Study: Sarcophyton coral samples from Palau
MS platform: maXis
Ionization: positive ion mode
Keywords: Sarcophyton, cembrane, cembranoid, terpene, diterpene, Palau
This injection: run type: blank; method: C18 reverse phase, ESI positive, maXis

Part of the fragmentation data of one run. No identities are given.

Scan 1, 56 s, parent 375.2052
163.048|43
177.065|100
207.078|24
239.111|6
253.123|7
339.182|19
340.187|7
357.190|12
373.189|29
375.204|57

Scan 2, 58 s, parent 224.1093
108.049|4
109.033|6
109.069|4
150.065|36
151.069|3
152.081|14
194.059|14
195.067|29
196.072|4
224.109|100

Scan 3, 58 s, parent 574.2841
123.086|21
159.040|88
216.103|100
217.106|12
360.156|98
361.159|18
386.170|10
389.188|12
391.201|8
574.282|33

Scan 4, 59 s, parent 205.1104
72.043|100
84.924|10
105.034|11
105.905|8
121.000|8
130.998|10
131.059|10
175.040|12
178.099|51
205.110|42

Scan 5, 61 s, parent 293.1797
72.043|38
193.101|12
194.064|34
202.106|17
212.076|67
230.088|100
231.090|9
239.089|13
248.100|82
257.101|20

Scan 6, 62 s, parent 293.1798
72.043|42
193.101|9
194.064|45
202.104|14
212.076|59
213.078|9
230.088|100
231.092|10
248.100|80
257.102|13

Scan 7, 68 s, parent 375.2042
107.052|7
163.048|17
177.066|42
192.077|10
205.110|9
207.079|9
357.194|17
359.211|10
373.189|34
375.203|100

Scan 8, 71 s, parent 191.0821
97.958|35
108.049|86
114.887|28
116.933|27
134.031|90
150.066|100
150.906|27
164.044|26
175.956|25
181.050|85

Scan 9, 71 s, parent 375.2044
133.074|8
163.047|18
177.064|23
178.099|9
192.080|9
205.110|15
207.078|17
357.195|11
373.189|43
375.205|100

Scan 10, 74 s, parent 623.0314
393.963|20
413.970|12
415.965|11
455.981|20
475.989|20
477.985|31
540.004|90
541.007|10
558.014|28
623.031|100

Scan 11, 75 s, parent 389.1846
178.095|14
196.110|7
205.110|100
206.115|10
223.121|4
329.160|6
369.193|7
387.170|15
387.202|14
389.188|32

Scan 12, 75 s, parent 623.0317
393.963|20
413.970|14
415.965|14
455.983|16
475.988|21
477.985|32
540.003|92
541.005|10
558.015|29
623.032|100

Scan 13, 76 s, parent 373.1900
119.055|10
154.909|7
192.079|17
317.161|7
328.214|8
329.161|9
355.936|8
357.197|14
371.173|33
373.187|100

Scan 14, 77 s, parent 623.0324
393.964|17
413.968|11
415.964|9
455.982|15
475.989|18
477.984|31
540.004|78
541.006|10
558.014|27
623.032|100

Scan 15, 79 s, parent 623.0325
331.942|11
393.962|23
413.971|12
415.964|13
455.981|18
475.989|22
477.985|35
540.004|97
558.015|29
623.032|100

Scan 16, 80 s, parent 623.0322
393.963|17
413.970|11
415.966|13
455.983|17
475.990|16
477.984|38
540.003|79
541.007|9
558.015|27
623.031|100

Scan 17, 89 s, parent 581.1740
204.024|32
225.094|55
289.130|32
330.161|22
346.155|28
394.125|48
410.120|100
411.125|21
458.090|41
581.170|22

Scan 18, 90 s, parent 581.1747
225.094|45
239.113|29
289.130|25
330.159|27
346.157|19
394.125|43
410.121|100
411.125|22
458.090|28
581.174|20

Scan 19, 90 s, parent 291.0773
117.026|38
118.035|41
122.041|26
123.050|61
124.057|57
186.011|40
204.023|100
208.079|25
240.072|36
291.076|36

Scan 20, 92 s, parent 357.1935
90.942|6
135.052|8
211.127|6
217.138|6
245.063|5
267.873|6
283.057|8
355.179|24
355.208|16
357.194|100

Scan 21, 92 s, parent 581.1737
124.058|23
204.025|29
225.095|75
239.111|43
289.131|38
394.125|56
396.143|27
410.119|100
411.122|24
581.176|31

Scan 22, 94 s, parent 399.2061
72.897|8
99.012|7
115.931|20
148.983|10
217.060|7
244.939|7
337.148|7
339.184|11
340.187|7
399.206|100

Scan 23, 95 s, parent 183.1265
72.043|100
73.045|3
84.926|7
97.934|8
100.897|7
113.932|11
122.918|5
136.923|4
158.945|11
176.958|14

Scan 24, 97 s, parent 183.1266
72.043|100
73.044|6
84.924|12
97.935|15
113.931|4
116.943|4
136.926|3
140.930|3
141.933|4
176.958|11

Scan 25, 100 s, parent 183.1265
72.043|100
73.046|6
83.013|4
84.923|10
97.935|25
113.931|7
122.918|3
131.946|4
158.948|10
176.957|10

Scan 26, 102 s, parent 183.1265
72.043|100
73.038|6
84.924|9
97.935|18
102.060|4
113.933|22
118.911|7
128.034|4
141.930|6
158.944|5

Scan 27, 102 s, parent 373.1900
109.069|2
120.946|2
163.046|2
191.081|2
206.912|2
247.915|3
307.934|2
315.139|2
371.174|6
373.188|100

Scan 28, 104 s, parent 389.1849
84.923|8
105.039|9
145.025|8
175.049|10
178.098|11
205.111|44
371.172|12
373.197|13
387.170|19
389.186|100

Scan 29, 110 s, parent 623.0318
331.942|9
393.964|17
413.969|13
415.966|13
455.981|18
475.990|19
477.985|32
540.003|88
558.015|27
623.031|100

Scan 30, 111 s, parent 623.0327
393.962|20
413.970|13
415.966|10
455.983|17
475.987|19
477.986|31
540.004|83
541.007|10
558.015|29
623.033|100

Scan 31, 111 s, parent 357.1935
177.065|100
178.065|3
202.086|3
207.078|12
207.109|2
229.064|3
355.177|5
355.215|5
357.193|38

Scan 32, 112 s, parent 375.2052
96.996|9
125.030|7
145.037|8
177.065|31
207.074|14
271.044|7
301.164|41
357.195|16
373.189|99
375.203|100

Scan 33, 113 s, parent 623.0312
331.942|11
393.963|17
413.969|11
415.964|11
455.983|15
475.991|14
477.985|30
540.004|79
558.015|24
623.032|100

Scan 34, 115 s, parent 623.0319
393.962|16
413.969|9
415.966|10
455.983|15
475.990|16
477.985|27
540.003|76
541.008|9
558.014|24
623.031|100

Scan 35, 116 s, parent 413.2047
177.066|4
337.148|4
368.149|4
369.174|2
373.189|16
374.191|3
381.172|7
383.188|2
391.198|4
413.204|100

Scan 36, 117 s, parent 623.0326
393.962|19
413.970|9
415.965|9
455.981|20
475.989|20
477.985|29
540.004|88
541.005|10
558.016|27
623.031|100

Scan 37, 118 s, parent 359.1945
119.059|2
133.036|4
158.904|3
177.065|100
178.067|12
207.082|6
243.036|3
277.160|3
357.166|6
357.191|12

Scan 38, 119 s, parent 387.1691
177.065|45
186.011|12
187.051|15
198.082|100
199.086|13
200.096|18
205.111|15
207.078|15
214.081|50
325.130|12

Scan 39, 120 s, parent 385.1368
124.058|9
198.082|100
199.086|27
200.098|34
201.102|9
204.024|12
214.078|84
215.081|10
262.051|9
385.137|22

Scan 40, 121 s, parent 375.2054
84.993|8
145.075|6
189.070|3
245.144|3
345.191|8
357.194|7
358.194|4
359.206|5
373.189|32
375.205|100

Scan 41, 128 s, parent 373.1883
123.051|5
202.081|5
247.916|8
276.885|5
287.113|7
297.976|7
322.932|6
357.191|7
371.176|19
373.189|100

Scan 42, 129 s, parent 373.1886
163.048|6
175.089|5
188.897|9
203.082|5
206.910|6
229.906|11
243.117|5
303.174|5
371.175|10
373.188|100

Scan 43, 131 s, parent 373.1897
121.069|6
177.064|8
191.085|7
247.916|9
257.051|5
280.963|7
331.941|7
345.188|5
371.174|28
373.189|100

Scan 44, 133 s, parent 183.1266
72.043|100
84.046|4
84.923|6
96.936|4
97.936|13
118.913|10
122.917|4
141.045|9
158.942|9
176.957|12

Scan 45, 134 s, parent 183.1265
72.043|100
72.900|11
73.046|14
84.924|12
97.935|19
100.042|8
113.932|17
140.929|9
158.948|12
176.952|12

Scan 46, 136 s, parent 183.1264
72.043|100
74.914|9
84.924|14
97.936|26
100.898|9
114.926|8
122.921|7
158.944|13
159.939|8
176.956|22

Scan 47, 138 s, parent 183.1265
72.043|100
84.924|17
97.936|27
113.933|18
116.939|9
118.913|8
122.920|8
128.910|7
170.936|7
176.958|9

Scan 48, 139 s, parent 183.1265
72.042|100
84.923|13
97.935|16
100.900|5
113.931|6
118.912|7
141.926|9
158.945|10
174.962|10
176.955|17

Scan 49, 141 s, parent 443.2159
173.110|6
177.065|39
202.087|9
207.077|19
337.151|6
351.166|8
381.175|25
383.195|9
413.202|23
443.216|100

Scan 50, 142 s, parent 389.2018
163.051|6
177.065|100
178.069|12
203.048|8
205.109|6
207.079|24
275.111|27
339.182|6
387.167|11
387.211|8

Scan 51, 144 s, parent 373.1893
149.031|5
163.048|8
315.143|5
327.145|100
328.146|19
341.161|59
342.166|9
355.176|5
371.173|5
373.190|38

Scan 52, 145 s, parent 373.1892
149.031|5
161.032|9
163.047|6
327.144|100
328.149|12
329.153|4
341.161|62
342.164|11
371.172|8
373.189|24

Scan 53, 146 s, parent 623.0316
331.943|11
393.963|18
413.968|11
415.966|11
455.981|16
475.989|18
477.984|32
540.004|84
558.015|26
623.031|100

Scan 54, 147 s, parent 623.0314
331.943|10
393.963|18
413.969|13
415.964|12
455.982|16
475.989|20
477.985|32
540.004|88
558.014|27
623.032|100

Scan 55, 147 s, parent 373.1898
163.048|11
325.129|20
326.131|10
327.144|100
328.147|14
341.161|58
355.171|10
371.170|34
371.219|9
373.188|87

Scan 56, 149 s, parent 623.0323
331.943|11
393.963|18
413.970|12
415.966|13
455.982|18
475.989|20
477.985|35
540.004|90
558.015|29
623.032|100

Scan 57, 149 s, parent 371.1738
100.941|3
233.096|7
325.129|100
326.133|14
327.141|13
339.145|14
341.163|8
355.179|4
369.157|5
371.174|32

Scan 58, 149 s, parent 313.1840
105.037|11
133.074|7
143.058|7
145.074|9
157.077|5
161.069|5
171.092|4
177.066|6
271.136|12
313.187|100

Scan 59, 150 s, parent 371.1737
245.097|4
325.129|100
326.133|12
327.142|6
339.146|12
341.162|4
355.178|3
371.173|10

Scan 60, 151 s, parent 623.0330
393.964|20
413.970|11
415.965|12
455.983|15
475.990|19
477.984|31
540.004|84
541.007|10
558.015|28
623.032|100
